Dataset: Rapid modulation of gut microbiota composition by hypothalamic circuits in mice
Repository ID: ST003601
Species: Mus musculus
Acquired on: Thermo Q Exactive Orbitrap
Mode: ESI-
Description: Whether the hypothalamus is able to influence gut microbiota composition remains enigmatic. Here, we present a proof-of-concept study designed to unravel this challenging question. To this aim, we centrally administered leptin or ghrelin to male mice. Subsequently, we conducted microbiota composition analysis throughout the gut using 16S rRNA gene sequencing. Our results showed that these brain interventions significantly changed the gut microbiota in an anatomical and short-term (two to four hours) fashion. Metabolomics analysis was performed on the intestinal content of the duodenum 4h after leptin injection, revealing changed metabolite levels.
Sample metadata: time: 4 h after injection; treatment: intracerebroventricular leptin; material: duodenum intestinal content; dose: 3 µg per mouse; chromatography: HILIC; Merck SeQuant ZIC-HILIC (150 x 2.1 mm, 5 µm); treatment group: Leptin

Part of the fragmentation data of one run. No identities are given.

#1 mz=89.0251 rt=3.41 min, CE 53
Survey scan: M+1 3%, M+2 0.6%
(70.0576, 1)
(71.0140, 3)
(87.0096, 3)
(89.0252, 100)

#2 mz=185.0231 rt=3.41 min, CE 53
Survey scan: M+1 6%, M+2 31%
(60.0821, 18)
(67.0290, 22)
(68.9960, 100)
(102.8964, 19)

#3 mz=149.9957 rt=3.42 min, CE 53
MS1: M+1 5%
(60.0228, 21)
(64.0908, 20)
(91.9898, 37)
(106.0059, 73)
(149.9960, 100)

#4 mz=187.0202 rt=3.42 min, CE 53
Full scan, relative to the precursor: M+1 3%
(57.4211, 57)
(60.7537, 67)
(67.3663, 62)
(91.9903, 100)
(98.8309, 69)
(123.7325, 71)
(143.4900, 71)
(147.8409, 81)
(149.1359, 69)

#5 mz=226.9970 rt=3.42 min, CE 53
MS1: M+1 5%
(71.0141, 61)
(73.8851, 33)
(97.0180, 36)
(99.0103, 37)
(112.9897, 100)
(143.1540, 36)
(157.9446, 31)
(184.8528, 40)

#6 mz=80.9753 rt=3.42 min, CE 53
(52.2768, 82)
(54.0538, 75)
(62.9407, 100)
(74.2401, 78)

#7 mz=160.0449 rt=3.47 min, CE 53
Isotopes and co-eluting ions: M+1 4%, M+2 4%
(55.3119, 89)
(83.2218, 94)
(83.3641, 88)
(84.1708, 79)
(87.1823, 88)
(94.7619, 87)
(106.9596, 89)
(109.6248, 88)
(122.5609, 100)
(136.0661, 90)

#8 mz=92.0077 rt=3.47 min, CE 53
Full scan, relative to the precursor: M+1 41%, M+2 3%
(55.6921, 89)
(66.6694, 100)
(83.5204, 84)
(86.1533, 93)

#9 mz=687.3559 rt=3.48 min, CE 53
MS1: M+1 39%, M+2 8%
(79.9578, 100)
(80.9657, 15)
(91.9902, 3)
(106.9824, 8)
(124.0093, 4)
(498.2895, 71)

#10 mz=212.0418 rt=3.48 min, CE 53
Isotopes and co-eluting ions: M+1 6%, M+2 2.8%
(54.4387, 2)
(59.4174, 2)
(61.9883, 100)
(71.6038, 2)
(91.9895, 5)
(108.7172, 2)
(195.0968, 2)

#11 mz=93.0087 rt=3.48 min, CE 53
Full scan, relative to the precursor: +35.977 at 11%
(51.9936, 25)
(58.9341, 26)
(64.0067, 45)
(65.0146, 70)
(65.9986, 54)
(93.0105, 100)

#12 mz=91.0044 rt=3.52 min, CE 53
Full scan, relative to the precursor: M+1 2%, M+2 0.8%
(51.1967, 100)

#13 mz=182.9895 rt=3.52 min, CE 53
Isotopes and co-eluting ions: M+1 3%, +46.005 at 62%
(68.9958, 100)
(112.9871, 24)

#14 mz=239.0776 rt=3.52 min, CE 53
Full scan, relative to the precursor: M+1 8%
(89.0251, 100)
(91.9897, 11)
(91.9949, 8)
(179.1742, 7)

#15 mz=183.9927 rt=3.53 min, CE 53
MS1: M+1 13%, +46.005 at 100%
(57.0599, 4)
(63.9506, 4)
(68.9958, 100)
(69.9993, 40)
(112.9873, 13)
(113.9906, 19)

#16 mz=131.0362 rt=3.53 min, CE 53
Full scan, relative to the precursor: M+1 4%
(53.3224, 75)
(59.1253, 77)
(86.9407, 86)
(102.9489, 73)
(128.0218, 100)

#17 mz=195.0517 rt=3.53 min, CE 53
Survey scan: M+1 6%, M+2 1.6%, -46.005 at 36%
(59.0139, 81)
(60.0171, 45)
(91.9908, 64)
(116.0517, 100)
(169.1823, 54)

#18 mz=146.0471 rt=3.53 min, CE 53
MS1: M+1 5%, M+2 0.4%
(63.0144, 39)
(91.9888, 100)
(91.9939, 50)

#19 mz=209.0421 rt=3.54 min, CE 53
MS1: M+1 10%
(50.1606, 4)
(61.9884, 100)
(74.0249, 5)
(85.3888, 6)
(91.9918, 8)

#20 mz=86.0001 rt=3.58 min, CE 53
(52.1140, 6)
(86.0003, 100)

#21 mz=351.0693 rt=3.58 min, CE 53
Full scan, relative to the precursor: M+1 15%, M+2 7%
(73.4945, 43)
(74.9559, 46)
(77.8523, 51)
(82.2449, 50)
(91.9901, 91)
(128.0371, 100)
(165.3957, 50)

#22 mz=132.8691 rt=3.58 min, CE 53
(68.9958, 100)
(91.9903, 10)
(105.9869, 10)
(112.9875, 10)
(114.1329, 8)
(132.8692, 72)

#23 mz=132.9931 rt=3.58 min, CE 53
(59.9180, 11)
(68.9959, 100)
(91.9918, 81)
(112.9870, 17)

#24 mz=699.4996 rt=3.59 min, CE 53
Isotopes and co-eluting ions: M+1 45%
(78.9595, 100)
(91.9907, 16)
(152.9970, 6)
(161.9256, 3)
(283.2639, 10)
(371.9573, 3)
(563.3063, 3)
(699.5006, 8)

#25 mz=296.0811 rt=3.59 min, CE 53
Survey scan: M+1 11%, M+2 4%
(91.9924, 100)
(121.0004, 48)
(146.0288, 54)
(279.2137, 53)

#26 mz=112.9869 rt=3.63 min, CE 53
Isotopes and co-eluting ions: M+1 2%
(68.9958, 100)
(112.9869, 4)

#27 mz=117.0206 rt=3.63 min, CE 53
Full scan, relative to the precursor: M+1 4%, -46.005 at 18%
(53.0032, 39)
(61.0450, 45)
(72.9934, 79)
(91.9896, 100)
(95.9598, 47)

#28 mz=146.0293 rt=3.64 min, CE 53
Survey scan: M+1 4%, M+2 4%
(59.0138, 38)
(81.9548, 30)
(85.0302, 66)
(91.9927, 100)
(129.0202, 43)

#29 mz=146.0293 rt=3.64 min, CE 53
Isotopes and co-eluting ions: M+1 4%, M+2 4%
(52.5906, 65)
(58.9247, 52)
(59.1159, 55)
(64.5895, 59)
(78.8071, 74)
(91.9911, 100)
(97.5910, 73)

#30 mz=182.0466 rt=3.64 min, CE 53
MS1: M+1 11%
(61.9883, 39)
(68.9957, 31)
(91.9879, 53)
(91.9931, 90)
(108.0469, 100)
(135.8191, 36)
(138.0575, 47)
